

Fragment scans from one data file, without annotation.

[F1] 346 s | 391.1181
strong (>30%): 117.0331 119.0488 145.0281 175.0388
medium (5-30%): 187.0390 227.0706
weak (<5%): 147.0436 174.0310

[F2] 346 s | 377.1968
strong (>30%): 83.0489 112.0151 138.0305 189.1641 233.1540 257.1901 301.1813 333.2043 377.1943
medium (5-30%): 64.8949 109.0278 110.8570 121.0642 123.0801 165.0547 165.0909 188.1193 220.7760 306.8339 318.1995

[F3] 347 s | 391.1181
strong (>30%): 119.0488 145.0282 175.0389
medium (5-30%): 117.0332 163.0389 245.0813
weak (<5%): 227.0706

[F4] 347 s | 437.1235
strong (>30%): 106.1302 117.0337 119.0482 141.9793 176.1818

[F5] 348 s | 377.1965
strong (>30%): 83.0490 109.0282 121.0644 138.0313
medium (5-30%): 55.0176 112.0156 166.0755 220.7770 240.9181

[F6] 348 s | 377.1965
strong (>30%): 83.0488 109.0277 112.0152 138.0307 189.1637 215.8959 233.1540 257.1912 301.1796 333.2065 377.1955
medium (5-30%): 57.9205 63.9029 97.0279 97.0602 111.0072 120.0570 121.0645 121.1007 123.0802 149.0956 153.0544 165.0903 283.1702 345.1691

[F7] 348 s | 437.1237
strong (>30%): 70.9802 119.0496 123.0175 198.2229

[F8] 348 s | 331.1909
strong (>30%): 97.0281
medium (5-30%): 69.0332 287.2015

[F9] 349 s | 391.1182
strong (>30%): 119.0489 145.0282 163.0389 245.0814
medium (5-30%): 175.0390
weak (<5%): 117.0333 227.0705

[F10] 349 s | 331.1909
strong (>30%): 97.0281
medium (5-30%): 287.2013
weak (<5%): 69.0332

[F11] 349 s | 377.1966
strong (>30%): 83.0487 97.0279 109.0281 112.0152 121.0644 220.7732

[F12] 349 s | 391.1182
strong (>30%): 119.0488 145.0282 175.0390
medium (5-30%): 97.0281 117.0332 163.0388 245.0813
weak (<5%): 227.0704
